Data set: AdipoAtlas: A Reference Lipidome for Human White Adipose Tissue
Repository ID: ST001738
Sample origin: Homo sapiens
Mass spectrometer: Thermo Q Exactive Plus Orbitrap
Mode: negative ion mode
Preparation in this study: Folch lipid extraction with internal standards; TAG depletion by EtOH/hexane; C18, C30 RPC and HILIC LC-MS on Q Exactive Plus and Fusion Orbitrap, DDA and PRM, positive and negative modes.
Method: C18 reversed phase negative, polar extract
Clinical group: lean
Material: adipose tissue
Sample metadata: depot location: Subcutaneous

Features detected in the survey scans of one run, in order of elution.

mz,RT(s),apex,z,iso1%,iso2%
241.108,69,5.8e4,-,-,-
718.855,69,4.7e4,-,-,-
392.895,69,4.5e4,-,-,-
247.118,69,3.8e4,-,-,-
187.097,70,8.9e5,-,-,-
388.996,70,5.7e5,1,16,44
165.030,70,2.2e5,-,-,-
514.893,70,1.3e5,-,-,-
243.124,70,1.2e5,-,-,-
145.050,70,1.1e5,-,-,-
245.139,70,8.7e4,-,-,-
666.840,70,7.9e4,-,-,-
164.037,70,6.9e4,-,-,-
734.828,70,5.2e4,-,-,-
219.124,70,4.6e4,-,-,-
205.108,70,4.2e4,-,-,-
394.890,70,6.5e5,1,7,-
199.097,70,2.4e5,-,-,-
180.016,70,1.7e5,-,-,-
198.041,70,1.3e5,-,-,-
582.880,70,1.1e5,-,-,-
155.071,70,1.0e5,-,-,-
207.060,70,8.5e4,-,-,-
650.868,70,6.6e4,-,-,-
188.111,70,5.7e4,-,-,-
193.087,70,5.1e4,-,-,-
398.886,70,3.6e4,-,-,-
185.082,71,2.9e5,1,11,-
325.058,71,2.9e5,1,18,12
213.113,71,1.4e5,-,-,-
144.045,71,1.3e5,-,-,-
530.865,71,1.2e5,-,-,-
236.078,71,9.6e4,-,-,-
227.092,71,6.9e4,-,-,-
127.076,71,5.2e4,-,-,-
407.207,71,5.1e4,-,-,-
464.878,71,3.7e4,-,-,-
131.071,72,8.1e5,1,7,-
462.878,72,1.5e5,-,-,-
199.059,72,9.5e4,-,-,-
231.124,72,9.0e4,-,-,-
139.076,72,6.5e4,-,-,-
193.090,72,6.4e4,-,-,-
219.060,72,5.4e4,-,-,-
386.980,72,5.1e4,-,-,-
365.888,72,4.8e4,-,-,-
255.124,72,4.0e4,-,-,-
163.033,72,7.9e5,1,9,-
157.087,72,2.8e5,1,11,-
167.071,72,1.4e5,-,-,-
446.906,72,1.2e5,-,-,-
177.049,72,8.4e4,-,-,-
181.087,72,6.8e4,-,-,-
245.956,72,4.5e4,-,-,-
202.116,72,3.9e4,-,-,-
175.097,73,2.4e5,1,12,-
179.071,73,5.1e4,-,-,-
262.958,73,3.9e4,-,-,-
225.113,73,9.2e4,-,-,-
362.941,73,8.7e4,-,-,-
228.969,73,6.9e4,-,-,-
226.971,74,1.7e5,-,-,-
165.068,74,1.5e5,-,-,-
222.985,74,5.3e4,-,-,-
223.097,74,4.0e4,-,-,-
176.979,74,4.4e4,-,-,-
189.113,75,2.1e5,1,12,-
270.961,75,1.0e5,-,-,-
229.144,75,8.8e4,-,-,-
257.139,75,6.2e4,-,-,-
272.959,75,4.5e4,-,-,-
213.074,75,1.6e5,-,-,-
241.144,75,1.0e5,-,-,-
145.050,75,6.7e4,-,-,-
193.050,75,6.5e4,-,-,-
424.955,75,5.2e4,-,-,-
269.139,75,3.9e4,-,-,-
159.102,76,5.3e5,1,8,-
201.113,76,3.3e5,-,-,-
211.097,76,1.0e5,-,-,-
422.957,76,8.7e4,-,-,-
228.160,76,6.6e4,-,-,-
183.102,76,3.1e5,-,-,-
160.976,76,4.0e4,-,-,-
169.087,77,2.9e5,-,-,-
227.129,77,1.5e5,-,-,-
215.129,77,1.3e5,1,15,-
203.129,77,8.3e4,-,-,-
369.174,77,7.5e4,1,24,-
360.828,77,7.4e4,-,-,-
228.009,77,6.0e4,-,-,-
197.118,77,5.8e4,-,-,-
362.826,77,4.9e4,-,-,-
209.085,77,4.8e4,-,-,-
289.087,77,4.1e4,-,-,-
283.155,77,3.7e4,-,-,-
275.072,77,3.7e4,-,-,-
138.019,77,6.8e5,1,7,-
209.039,77,2.6e5,1,10,-
209.095,77,8.1e4,-,-,-
239.129,77,6.9e4,-,-,-
182.021,78,2.8e5,-,-,-
150.002,78,1.8e5,-,-,-
358.830,78,5.6e4,-,-,-
194.987,78,4.5e4,-,-,-
168.030,78,5.0e4,-,-,-
173.118,80,4.4e5,1,11,-
185.118,80,1.7e5,1,13,-
280.072,80,4.1e4,-,-,-
159.887,81,5.6e4,-,-,-
320.953,81,4.5e4,-,-,-
102.949,81,3.7e5,-,-,-
223.054,81,2.9e5,1,10,-
265.875,81,1.3e5,-,-,-
336.859,81,7.7e4,-,-,-
141.092,81,6.2e4,-,-,-
166.982,81,5.8e4,-,-,-
321.116,81,5.0e4,-,-,-
191.932,81,4.3e4,-,-,-
267.873,81,3.9e4,-,-,-
300.963,82,5.4e5,-,-,-
302.961,82,3.5e5,1,12,-
307.856,82,6.9e4,-,-,-
269.000,82,6.6e4,-,-,-
310.163,82,6.5e4,-,-,-
308.863,82,4.2e4,-,-,-
229.916,82,4.0e4,-,-,-
287.150,82,3.7e4,-,-,-
257.176,82,3.6e4,-,-,-
263.877,83,2.5e5,1,8,-
152.035,83,2.2e5,1,8,-
443.830,83,4.2e4,-,-,-
165.979,83,7.7e5,-,-,-
171.102,83,4.3e5,-,-,-
267.002,83,1.7e5,1,12,-
353.160,83,9.1e4,-,-,-
304.958,83,8.8e4,-,-,-
167.975,83,8.4e4,-,-,-
301.966,83,7.1e4,-,-,-
181.974,83,5.7e4,-,-,-
255.160,83,4.1e4,-,-,-
363.774,83,4.0e4,-,-,-
310.992,84,1.3e5,1,14,54
125.097,85,7.4e4,-,-,-
472.833,85,5.5e4,-,-,-
199.134,86,2.0e5,1,16,-
162.025,86,1.5e5,-,-,-
115.920,86,8.2e5,-,-,-
125.873,86,3.5e5,-,-,-
227.894,86,1.8e5,-,-,-
237.070,86,1.0e5,-,-,-
103.920,86,6.7e4,-,-,-
329.233,86,5.1e4,-,-,-
135.902,86,3.7e4,-,-,-
189.870,87,7.5e4,-,-,-
217.144,87,6.9e4,-,-,-
172.106,87,4.6e4,-,-,-
184.916,87,4.6e4,-,-,-
129.867,87,4.1e4,-,-,-
187.134,87,1.4e5,-,-,-
148.919,88,4.4e4,-,-,-
115.076,89,3.6e4,-,-,-
341.179,90,6.1e4,-,-,-
287.223,90,4.2e4,-,-,-
280.192,90,5.5e4,-,-,-
188.951,90,3.8e4,-,-,-
249.153,91,6.3e4,-,-,-
225.897,91,5.4e5,1,3,-
229.874,91,8.1e4,-,-,-
173.926,92,4.4e5,-,-,-
117.928,92,2.0e5,1,10,-
114.934,92,9.0e4,-,-,-
213.873,92,5.5e4,-,-,-
125.899,92,4.0e4,-,-,-
132.868,92,9.1e5,-,-,-
285.207,92,5.8e4,-,-,-
339.163,92,5.7e4,-,-,-
215.868,93,7.5e5,1,3,66
127.870,93,2.4e5,-,-,-
144.923,93,1.8e5,-,-,-
134.894,93,1.1e5,-,-,-
119.907,93,5.9e4,-,-,-
122.894,93,5.4e4,-,-,-
262.933,93,4.4e4,-,-,-
145.931,93,4.1e4,-,-,-
239.903,93,5.6e4,-,-,-
219.845,93,5.0e4,-,-,-
157.863,93,5.0e4,-,-,-
115.921,94,9.4e5,-,-,-
219.862,94,8.3e4,-,-,-
211.134,94,7.7e4,-,-,-
233.930,94,4.9e4,-,-,-
113.926,94,3.9e4,-,-,-
207.836,94,3.1e5,-,-,-
289.069,94,1.4e5,-,-,-
134.988,94,8.9e4,-,-,-
166.051,94,8.3e4,-,-,-
174.926,94,5.5e4,-,-,-
207.976,95,7.3e4,-,-,-
180.982,95,5.4e4,-,-,-
